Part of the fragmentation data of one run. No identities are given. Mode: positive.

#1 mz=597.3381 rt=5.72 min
123.082=16
125.100=23
149.102=13
171.101=12
183.103=17
189.117=21
211.097=49
227.133=65
228.138=18
245.140=18
247.145=11
351.217=18
371.221=11
379.210=11
383.180=17
387.247=34
388.250=13
395.213=12
409.227=229
410.232=76
413.228=18
415.241=13
437.224=107
438.231=22
439.238=16
594.353=15
595.359=179
597.337=999

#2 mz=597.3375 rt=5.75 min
123.078=19
125.101=24
137.100=20
153.094=19
183.105=23
189.110=36
211.098=64
227.132=126
307.196=18
337.109=41
337.208=18
338.115=33
351.213=23
369.203=28
371.212=19
387.249=39
397.231=23
407.065=37
409.179=29
409.227=194
410.234=62
413.224=20
437.222=81
438.228=21
583.324=23
594.342=56
595.355=489
597.338=999

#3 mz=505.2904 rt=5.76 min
147.118=51
163.115=45
233.084=67
241.121=64
259.138=86
261.114=74
265.146=46
267.125=45
279.139=44
317.179=355
399.152=50
502.333=94
503.226=69
503.280=302
503.364=999
505.285=309

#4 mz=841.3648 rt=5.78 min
237.172=23
279.181=57
339.203=40
455.233=25
503.322=24
525.192=40
525.281=27
526.197=25
580.304=25
601.268=47
661.292=84
662.299=43
721.317=197
722.317=67
781.342=402
782.343=206
783.339=44
784.352=38
838.527=25
839.359=25
839.452=25
841.363=999

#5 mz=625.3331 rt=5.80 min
437.226=117
476.004=31
478.000=45
540.018=108
558.029=39
622.042=999
623.045=257
625.333=411

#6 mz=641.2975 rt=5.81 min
227.133=519
228.135=107
245.075=98
263.085=183
264.088=35
283.089=31
301.100=87
319.112=31
335.225=29
337.112=39
337.240=27
397.165=42
397.233=34
415.174=132
416.179=27
453.190=884
454.191=168
455.191=37
471.200=364
472.202=73
639.344=54
641.299=999

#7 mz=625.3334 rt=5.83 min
437.224=49
477.999=46
540.018=117
558.028=45
622.042=999
623.045=260
625.333=202

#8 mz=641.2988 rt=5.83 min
125.099=49
133.089=51
189.115=54
227.132=576
228.136=75
263.085=272
277.224=73
295.234=182
301.103=125
303.118=48
319.108=65
328.194=49
331.192=101
333.209=74
335.226=403
336.230=78
337.111=160
371.214=53
397.225=50
415.170=114
453.191=876
454.191=208
455.200=49
471.203=331
472.209=84
638.343=94
639.353=318
641.299=999

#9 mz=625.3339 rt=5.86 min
478.000=49
540.017=119
558.028=43
622.042=999
623.044=251
625.331=77

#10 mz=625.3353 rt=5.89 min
477.999=45
540.017=117
558.027=41
622.042=999
623.044=256
625.334=85

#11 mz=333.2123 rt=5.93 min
95.053=32
105.036=325
106.038=32
107.088=34
149.062=999
150.065=161
215.029=39
247.088=46
331.196=33
333.208=106

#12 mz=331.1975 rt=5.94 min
97.066=34
105.037=211
107.085=34
135.122=34
149.063=999
150.065=109
229.077=40
247.087=48
331.200=89

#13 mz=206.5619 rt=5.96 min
56.971=79
77.042=157
95.054=209
105.037=661
117.004=133
150.986=115
160.994=188
179.005=565
184.010=59
197.017=999
198.019=69

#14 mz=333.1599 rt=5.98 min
105.036=299
149.063=999
150.067=114
179.006=34
197.016=59
215.027=89

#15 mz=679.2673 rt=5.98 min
149.062=138
227.130=33
245.053=63
263.064=43
285.085=37
334.102=106
337.111=670
338.116=134
349.155=132
350.165=42
351.168=113
363.184=53
363.217=43
365.144=999
365.208=65
365.237=113
366.147=226
366.243=36
367.163=179
367.216=46
368.167=38
369.179=113
383.157=30
385.173=153
387.183=31
541.161=33
677.438=46

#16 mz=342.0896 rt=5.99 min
95.052=78
105.036=999
106.039=63
149.063=805
150.067=80
150.988=238
153.995=39
163.079=96
168.998=106
177.002=51
194.978=49
195.013=80
212.989=205
220.995=57
231.001=58
239.005=225
257.018=30
265.016=66
283.031=191

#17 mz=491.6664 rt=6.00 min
105.036=292
149.063=542
150.066=53
179.006=37
197.016=60
215.027=102
267.060=52
285.070=82
334.103=999
335.106=123
345.072=36
371.088=124
389.099=86
475.117=288
476.121=80

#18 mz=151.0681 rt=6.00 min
77.042=209
95.052=324
96.056=36
105.038=999
106.041=161
149.063=185

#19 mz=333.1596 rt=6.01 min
105.036=296
149.063=999
150.066=104
197.017=59
215.027=89

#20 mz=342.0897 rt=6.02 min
77.040=37
95.052=56
105.036=999
106.039=76
149.063=766
150.068=78
150.988=187
153.995=43
163.078=101
168.998=94
177.003=43
194.977=47
195.014=121
212.989=217
220.994=35
231.001=70
239.005=257
257.020=34
265.013=64
283.032=226

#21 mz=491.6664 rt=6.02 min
105.036=301
149.063=541
150.066=51
179.006=33
197.017=60
215.028=100
267.060=51
285.071=85
334.104=999
335.106=123
371.088=124
389.099=86
475.117=296
476.121=83

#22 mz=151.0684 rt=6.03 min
77.042=203
95.052=340
96.056=41
105.039=999
106.042=153
149.063=203

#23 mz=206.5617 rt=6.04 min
77.041=46
95.052=100
105.037=999
150.987=92
160.997=160
179.005=364
197.018=569

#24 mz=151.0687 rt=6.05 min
77.042=183
95.052=291
96.055=36
105.038=999
106.041=168
149.063=175

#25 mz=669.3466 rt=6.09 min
334.106=38
337.110=39
338.114=33
353.086=138
354.090=31
355.226=159
369.203=40
371.217=57
373.235=999
374.237=209
391.246=320
392.250=77
669.347=182

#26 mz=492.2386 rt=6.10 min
105.036=279
149.063=511
150.067=44
197.017=56
215.027=89
267.060=54
285.071=74
334.104=999
335.107=94
371.089=122
389.101=89
475.118=283
476.122=67

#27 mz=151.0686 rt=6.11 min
77.042=208
78.045=34
95.052=333
96.055=34
105.038=999
106.040=190
149.064=189

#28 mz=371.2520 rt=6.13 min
83.090=66
97.105=292
105.036=208
107.089=112
109.106=43
125.099=280
127.115=104
135.085=80
149.064=999
150.072=53
160.997=42
171.107=128
189.117=125
209.053=43
215.030=46
227.067=83
227.131=60
245.076=300
263.086=195
267.056=49
301.105=96
319.112=71
369.267=48
371.252=221

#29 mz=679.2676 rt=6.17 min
337.114=551
338.115=123
365.145=999
365.237=79
366.149=195
383.182=36

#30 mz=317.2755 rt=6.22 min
81.072=32
105.037=371
119.089=30
149.063=999
150.066=112

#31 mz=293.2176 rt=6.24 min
81.036=63
83.091=45
95.054=84
95.088=88
107.051=77
107.092=51
109.068=53
117.075=59
121.068=83
133.103=49
135.082=85
149.100=66
151.116=517
152.119=90
165.131=89
179.143=60
215.031=62
237.151=69
247.215=69
293.217=999

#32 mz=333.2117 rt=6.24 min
105.036=261
149.062=999
150.066=136
197.016=38

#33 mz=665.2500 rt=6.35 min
337.113=779
338.116=142
351.129=999
352.132=261
353.137=38
371.220=107

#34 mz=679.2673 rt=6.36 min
337.111=495
338.115=122
351.128=370
352.130=74
365.146=999
366.148=236
677.365=90
677.452=56

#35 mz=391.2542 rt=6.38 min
76.036=61
149.060=55
215.027=63
245.081=78
249.070=64
389.249=88
391.254=999

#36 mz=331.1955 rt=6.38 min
105.036=282
106.042=31
119.052=102
149.063=999
150.066=114
163.079=137
331.197=81

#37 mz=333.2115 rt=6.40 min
105.037=234
106.040=35
149.063=999
150.068=139
331.194=55
333.213=96

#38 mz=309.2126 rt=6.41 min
99.082=47
105.072=42
107.088=72
119.088=44
123.046=71
125.097=61
131.084=42
135.086=62
135.121=49
149.064=46
151.117=84
153.096=57
163.117=49
164.115=47
165.095=999
165.132=49
166.097=82
167.113=46
178.129=61
179.111=191
179.145=45
180.114=53
193.128=668
194.130=124
205.164=56
245.192=53
263.205=108
293.216=80

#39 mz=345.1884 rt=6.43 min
95.088=52
105.036=999
149.062=89
163.080=675
164.084=82
215.047=120
233.059=68
289.126=329
345.187=757

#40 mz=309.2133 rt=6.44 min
79.056=33
81.074=47
105.035=68
123.046=73
147.122=31
149.065=52
149.100=42
151.114=71
165.094=999
166.097=140
179.110=216
180.117=32
193.126=347
194.131=61
197.015=31
207.143=38
221.165=47
245.198=54
263.208=51
291.202=88
307.200=31

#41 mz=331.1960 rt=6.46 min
105.036=241
119.051=46
149.063=999
150.068=100
163.080=72
215.028=40
329.215=31
331.192=50

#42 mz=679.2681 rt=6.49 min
337.113=524
337.242=35
338.117=117
365.145=999
366.151=243
367.152=43
677.388=49
677.453=46

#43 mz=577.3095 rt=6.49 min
149.063=73
189.116=73
227.135=117
261.117=493
262.122=49
267.158=71
275.133=125
337.112=999
337.247=57
338.118=135
365.145=282
371.251=45
395.212=48
417.229=45
557.327=57
559.272=54
559.302=95
575.337=250
575.364=256

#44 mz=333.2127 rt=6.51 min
105.037=243
106.038=43
149.063=999
150.065=130
215.025=31
331.195=38

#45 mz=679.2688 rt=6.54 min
335.226=40
337.113=999
337.241=32
338.116=194
339.119=30
365.145=727
366.148=154

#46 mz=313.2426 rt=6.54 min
105.037=249
149.063=999
150.067=46
313.240=104

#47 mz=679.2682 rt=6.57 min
335.200=31
335.229=35
337.113=999
338.117=214
353.209=30
365.145=671
366.149=162

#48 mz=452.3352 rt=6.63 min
89.063=329
95.088=77
105.034=138
107.083=93
111.046=164
145.124=343
149.065=77
155.075=999
157.089=149
163.081=111
163.137=517
173.087=174
215.029=75
217.117=232
317.207=185
405.171=76
449.263=462
450.264=197

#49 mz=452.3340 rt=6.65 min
89.059=201
101.098=167
105.038=272
111.047=301
145.129=201
149.064=184
149.101=122
155.074=999
157.089=184
163.077=176
163.137=362
173.085=209
175.094=139
177.168=161
217.111=217
249.121=153
255.166=259
285.070=176
295.084=130
317.211=167
331.161=136
449.256=362
450.271=256

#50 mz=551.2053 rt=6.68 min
105.036=90
149.064=999
150.066=108
163.080=31
193.090=75
549.352=33

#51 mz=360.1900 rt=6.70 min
105.037=877
106.040=73
163.080=999
164.083=105
197.017=52
215.028=92

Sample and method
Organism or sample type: Homo sapiens
Mass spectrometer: maXis
Preparation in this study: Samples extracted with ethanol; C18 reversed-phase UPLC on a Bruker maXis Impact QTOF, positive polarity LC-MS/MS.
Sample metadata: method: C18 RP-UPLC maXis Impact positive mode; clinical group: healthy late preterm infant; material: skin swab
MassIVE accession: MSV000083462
